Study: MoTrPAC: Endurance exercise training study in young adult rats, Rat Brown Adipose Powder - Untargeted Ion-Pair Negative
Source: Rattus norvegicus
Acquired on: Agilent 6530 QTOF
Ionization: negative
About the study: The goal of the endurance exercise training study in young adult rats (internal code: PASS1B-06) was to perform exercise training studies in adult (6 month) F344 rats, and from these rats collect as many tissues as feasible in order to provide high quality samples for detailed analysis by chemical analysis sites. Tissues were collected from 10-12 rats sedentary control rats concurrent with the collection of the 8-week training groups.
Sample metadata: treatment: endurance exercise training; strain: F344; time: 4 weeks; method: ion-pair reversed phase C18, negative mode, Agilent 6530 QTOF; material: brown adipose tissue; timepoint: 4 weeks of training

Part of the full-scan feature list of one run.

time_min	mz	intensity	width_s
5.63	201.958	4.7e3	7
5.63	961.992	4.4e3	3
5.63	433.178	3.0e3	4
5.63	1094.014	2.7e3	4
5.63	485.033	2.3e3	5
5.63	477.917	2.2e3	11
5.63	405.001	2.1e3	8
5.65	363.973	7.4e3	11
5.65	115.921	4.8e3	14
5.65	288.950	4.5e3	10
5.65	445.977	4.2e3	10
5.65	479.916	3.4e3	6
5.65	202.929	3.1e3	11
5.65	345.963	2.6e3	9
5.65	339.921	2.6e3	7
5.67	132.924	1.1e4	11
5.67	303.953	8.8e3	11
5.67	130.945	8.8e3	22
5.67	399.939	7.0e3	9
5.67	100.934	6.2e3	14
5.67	422.932	4.5e3	41
5.67	342.925	4.2e3	6
5.67	424.927	4.1e3	8
5.67	117.929	3.2e3	13
5.67	575.938	2.9e3	10
5.67	433.962	2.6e3	10
5.67	434.983	2.6e3	13
5.67	506.930	2.4e3	12
5.68	449.974	1.0e4	8
5.68	369.008	7.1e3	8
5.68	384.973	5.3e3	7
5.68	111.009	5.3e3	8
5.68	145.014	5.0e3	8
5.68	308.988	4.5e3	8
5.68	365.037	4.5e3	7
5.68	402.946	4.3e3	8
5.68	57.035	4.1e3	8
5.68	317.969	3.9e3	11
5.68	286.950	3.4e3	9
5.68	181.012	3.3e3	9
5.68	273.942	3.2e3	7
5.68	444.995	3.0e3	8
5.68	526.996	3.0e3	5
5.68	521.963	2.9e3	14
5.68	598.946	2.5e3	8
5.68	385.959	2.5e3	7
5.68	324.095	2.4e3	4
5.68	290.946	2.2e3	21
5.70	595.938	9.0e3	6
5.70	175.024	6.0e3	6
5.70	330.999	4.3e3	9
5.70	481.947	4.2e3	12
5.70	593.948	4.0e3	9
5.70	451.010	3.9e3	6
5.70	413.002	2.6e3	11
5.70	580.973	2.6e3	6
5.70	366.015	2.5e3	6
5.70	87.009	2.4e3	6
5.70	85.030	2.4e3	6
5.70	431.962	2.3e3	6
5.70	255.010	2.3e3	7
5.70	677.938	2.3e3	7
5.70	447.964	2.1e3	6
5.72	496.026	1.0e4	6
5.72	533.187	7.3e3	5
5.72	586.098	7.1e3	5
5.72	380.030	5.8e3	6
5.72	689.016	4.9e3	5
5.72	499.952	3.8e3	9
5.72	189.005	3.1e3	9
5.72	251.018	3.0e3	5
5.72	525.044	3.0e3	6
5.72	575.021	3.0e3	5
5.72	593.031	2.9e3	6
5.72	521.047	2.9e3	7
5.72	352.981	2.7e3	9
5.72	589.106	2.7e3	4
5.73	382.031	9.0e3	7
5.73	475.010	4.3e3	6
5.73	384.027	2.8e3	9
5.73	370.953	2.5e3	12
5.73	312.095	2.5e3	6
5.73	669.013	2.3e3	5
5.75	302.066	4.6e3	6
5.75	399.029	4.0e3	7
5.75	270.978	3.4e3	10
5.75	471.106	2.9e3	6
5.75	554.985	2.1e3	7
5.82	365.920	3.9e3	10
5.83	263.994	4.0e3	12
5.87	321.965	2.4e3	6
5.88	234.977	7.2e3	10
5.88	119.036	3.8e3	5
5.88	228.946	2.9e3	9
5.90	102.977	7.4e3	6
5.90	308.100	6.6e3	7
5.90	437.071	3.6e3	4
5.90	554.151	3.0e3	4
5.90	403.033	2.5e3	3
5.92	344.970	9.3e3	4
5.92	491.095	6.0e3	3
5.92	591.179	2.7e3	4
5.93	447.960	1.0e4	4
5.93	209.031	8.9e3	10
5.93	87.010	8.5e3	7
5.93	483.981	5.2e3	4
5.93	401.057	4.1e3	10
5.93	196.896	3.2e3	10
5.93	343.020	3.1e3	5
5.93	383.047	3.0e3	8
5.93	419.069	2.3e3	8
5.95	147.031	1.1e4	7
5.95	888.631	1.0e4	4
5.95	129.021	6.8e3	9
5.95	316.036	6.7e3	5
5.95	790.656	6.5e3	3
5.95	680.045	6.5e3	4
5.95	637.771	3.2e3	3
5.95	406.076	2.8e3	6
5.95	539.795	2.6e3	3
5.95	296.010	2.6e3	4
5.95	635.773	2.5e3	4
5.95	986.607	2.4e3	4
5.95	163.026	2.2e3	4
5.95	692.678	2.2e3	3
5.97	446.821	6.9e3	6
5.97	586.856	5.0e3	5
5.97	544.797	4.4e3	6
5.97	198.919	4.3e3	10
5.97	101.026	4.2e3	5
5.97	737.742	4.2e3	4
5.97	642.774	3.3e3	6
5.97	608.835	2.5e3	5
5.97	512.835	2.3e3	4
5.97	546.796	2.2e3	6
5.97	196.952	2.2e3	5
5.97	722.988	2.1e3	4
5.98	618.161	6.8e3	4
5.98	716.139	4.6e3	4
5.98	510.859	4.6e3	6
5.98	448.817	3.4e3	5
6.00	842.736	8.2e3	6
6.00	428.849	8.1e3	10
6.00	728.796	6.5e3	4
6.00	762.733	6.5e3	6
6.00	860.710	4.4e3	5
6.00	800.003	3.9e3	7
6.00	316.829	3.5e3	4
6.00	664.756	3.4e3	5
6.00	836.097	3.4e3	5
6.00	320.827	3.0e3	4
6.00	1017.970	2.9e3	5
6.00	348.843	2.8e3	6
6.00	322.827	2.6e3	5
6.00	1054.032	2.5e3	3
6.00	420.804	2.3e3	4
6.00	934.073	2.2e3	4
6.00	956.680	2.2e3	7
6.02	611.145	3.9e3	18
6.02	388.066	3.6e3	5
6.02	962.695	3.4e3	6
6.02	848.753	3.1e3	6
6.02	764.731	2.8e3	5
6.02	882.692	2.6e3	6
6.02	980.667	2.4e3	6
6.03	646.784	6.9e3	7
6.03	290.088	2.2e3	5
6.05	434.864	7.1e3	9
6.05	750.777	6.9e3	6
6.05	137.892	6.0e3	14
6.05	864.719	5.9e3	5
6.05	652.800	5.0e3	7
6.05	336.887	4.3e3	6
6.05	766.742	4.1e3	7
6.05	668.763	2.3e3	7
6.07	456.012	9.0e3	14
6.07	132.901	7.6e3	15
6.07	957.970	4.6e3	20
6.07	548.809	3.4e3	8
6.08	155.866	3.4e3	14
6.08	450.830	2.1e3	10
6.08	668.768	2.1e3	11
6.10	399.949	9.9e3	13
6.10	330.872	2.2e3	14
6.13	70.947	1.1e4	16
6.18	99.926	4.3e3	7
6.20	403.944	2.1e3	12
6.20	472.006	2.1e3	11
6.22	72.944	7.3e3	16
6.22	436.944	4.0e3	13
6.22	153.869	3.9e3	15
6.22	270.797	2.5e3	13
6.23	476.958	3.5e3	9
6.23	596.918	3.2e3	3
6.23	956.974	3.1e3	20
6.23	498.942	2.5e3	10
6.25	378.981	7.1e3	9
6.25	736.986	2.6e3	6
6.25	856.948	2.2e3	6
6.27	356.999	1.1e4	7
6.27	779.082	6.0e3	5
6.28	639.011	9.3e3	7
6.28	1061.093	8.4e3	5
6.28	96.970	7.5e3	6
6.28	358.948	6.9e3	11
6.28	921.023	5.2e3	6
6.28	1083.075	4.1e3	5
6.28	660.994	3.7e3	8
6.28	654.978	3.1e3	7
6.28	598.993	2.9e3	6
6.28	899.040	2.3e3	5
6.28	199.002	2.3e3	6
6.28	525.073	2.1e3	7
6.28	817.030	2.1e3	6
6.30	316.981	5.3e3	8
6.30	823.046	4.6e3	5
6.30	341.024	3.9e3	6
6.30	78.960	3.6e3	7
6.30	59.015	3.5e3	6
6.30	758.970	3.2e3	7
6.30	160.962	2.3e3	6
6.30	774.936	2.3e3	7
6.32	217.003	9.3e3	4
6.32	341.027	3.7e3	9
6.32	299.006	2.8e3	5
6.32	346.296	2.1e3	6
6.33	247.014	5.5e3	3
6.33	359.027	3.4e3	3
6.33	329.018	2.8e3	3
6.38	477.031	2.8e3	10
6.40	1010.026	8.1e3	8
6.43	313.052	1.0e4	9
6.43	128.035	6.2e3	6
6.43	406.317	4.6e3	8
6.43	325.008	4.0e3	10
6.43	204.048	2.5e3	9
6.45	346.990	5.3e3	6
6.45	425.067	4.7e3	5
6.45	531.062	3.8e3	7
6.45	240.049	3.7e3	4
6.45	437.021	3.6e3	5
6.45	501.052	3.1e3	5
6.45	483.047	2.3e3	10
6.45	422.057	2.3e3	7
6.47	234.976	1.1e4	19
6.47	371.035	1.0e4	15
6.47	277.024	9.3e3	6
6.47	389.038	8.1e3	5
6.47	359.027	7.4e3	7
6.47	426.994	5.2e3	7
6.47	320.997	4.8e3	5
6.47	459.002	3.2e3	5
6.47	471.041	2.8e3	6
6.47	395.055	2.7e3	5
6.48	314.980	4.5e3	7
6.48	441.031	3.5e3	6
6.48	208.983	3.3e3	6
6.48	342.980	3.2e3	4
6.48	448.978	3.0e3	7
6.48	444.961	2.8e3	9
6.48	539.006	2.4e3	5
6.48	428.994	2.4e3	5
6.50	247.014	9.4e3	9
6.50	329.017	7.7e3	8
6.50	316.980	6.4e3	15
6.50	411.020	5.5e3	7
6.50	204.965	5.3e3	9
6.50	336.963	4.3e3	6
6.50	146.983	3.4e3	14
6.50	206.961	3.0e3	7
6.50	434.943	2.7e3	10
6.50	476.999	2.4e3	6
6.50	418.970	2.3e3	12
6.50	401.012	2.3e3	5
6.50	335.034	2.2e3	11
6.51	171.027	6.3e3	9
6.51	287.051	5.0e3	6
6.51	286.969	4.8e3	7
6.51	368.971	3.7e3	12
6.51	453.008	3.6e3	9
6.51	111.021	3.4e3	5
6.51	416.979	2.8e3	12
6.51	535.009	2.5e3	12
6.51	528.994	2.2e3	14
6.51	324.088	2.2e3	5
6.53	229.012	8.8e3	6
6.53	498.987	3.7e3	12
6.53	306.952	3.7e3	10
6.53	480.985	3.5e3	12
6.53	392.966	3.1e3	15
6.53	450.976	2.7e3	9
6.53	328.941	2.6e3	9
6.53	264.904	2.6e3	8
6.53	216.928	2.3e3	12
6.55	141.017	9.7e3	14
6.55	276.941	6.2e3	13
6.55	423.000	5.2e3	12
6.55	398.981	4.8e3	15
6.55	236.971	4.7e3	19
6.55	388.957	4.5e3	9
6.55	311.015	3.6e3	6
6.56	381.009	7.2e3	15
6.56	340.994	4.9e3	13
6.56	282.958	4.4e3	14
6.56	490.993	3.1e3	10
6.56	408.989	3.0e3	9
6.56	463.013	2.8e3	8
6.56	393.018	2.5e3	9
6.56	506.968	2.4e3	9
6.56	312.969	2.3e3	9
6.56	376.921	2.2e3	12
6.56	474.969	2.2e3	17
6.58	549.063	5.7e3	5
6.58	377.055	4.5e3	4
6.58	363.011	4.3e3	7
6.58	489.042	4.1e3	6
6.58	374.992	3.7e3	14
6.58	400.972	3.5e3	14
6.58	571.044	3.0e3	6
6.58	555.082	2.9e3	5
6.58	99.926	2.8e3	16
6.58	436.942	2.8e3	16
6.58	498.938	2.7e3	13
6.58	460.983	2.5e3	8
6.58	495.061	2.4e3	5
6.60	358.947	1.1e4	9
6.60	341.024	7.2e3	14
6.60	541.034	6.8e3	7
6.60	547.054	6.4e3	6
6.60	364.967	5.1e3	6
6.60	281.004	4.7e3	7
6.60	438.995	4.0e3	12
6.60	287.025	3.3e3	6
6.60	639.010	2.7e3	10
6.60	660.995	2.6e3	9
6.60	758.970	2.5e3	3
6.60	807.083	2.5e3	4
6.60	100.934	2.4e3	16
6.60	667.012	2.4e3	5
6.60	563.021	2.4e3	5
6.61	378.981	7.7e3	13
6.61	283.068	5.8e3	6
6.61	315.096	4.5e3	6
6.61	200.955	4.5e3	9
6.61	385.002	4.2e3	5
6.61	445.010	3.0e3	7
6.61	501.057	2.9e3	7
6.61	605.046	2.5e3	6
6.61	94.926	2.5e3	6
6.63	485.092	8.2e3	6
6.63	429.153	6.5e3	5
6.63	346.297	4.9e3	17
6.63	491.111	4.5e3	4
6.63	379.044	4.1e3	7
6.63	515.104	3.7e3	5
6.63	461.047	3.3e3	11
6.63	421.013	3.2e3	6
6.63	307.067	2.8e3	6
6.63	409.167	2.8e3	5
6.63	537.082	2.6e3	5
6.63	391.079	2.5e3	5
6.63	191.020	2.4e3	18
6.63	507.073	2.4e3	6
6.63	116.051	2.4e3	5
6.63	587.143	2.4e3	5
6.65	361.072	1.1e4	7
6.65	59.015	7.4e3	17
6.65	323.041	5.7e3	6
6.65	509.084	5.7e3	5
6.65	261.040	5.2e3	4
6.65	369.012	5.1e3	4
6.65	348.980	4.4e3	5
6.65	132.924	4.2e3	16
6.65	399.027	4.2e3	6
6.65	407.172	3.9e3	5
6.65	367.088	3.9e3	7
6.65	505.140	3.7e3	5
6.65	353.040	3.2e3	5
6.65	225.064	3.2e3	4
6.65	497.107	3.0e3	4
6.65	449.090	3.0e3	5
6.65	301.054	2.9e3	8
6.65	263.037	2.7e3	5
6.65	516.952	2.6e3	13
6.65	442.992	2.5e3	10
6.65	456.995	2.4e3	15
6.65	383.050	2.4e3	5
6.65	115.921	2.4e3	15
6.65	440.965	2.3e3	6
6.65	304.976	2.2e3	4
6.65	194.938	2.1e3	15
6.66	130.945	1.0e4	14
6.66	443.074	1.0e4	6
6.66	299.006	9.5e3	15
6.66	300.039	6.8e3	13
6.66	347.029	4.9e3	5
6.66	92.928	4.8e3	6
6.66	521.098	4.0e3	4
6.66	429.027	3.7e3	6
6.66	390.995	3.6e3	4
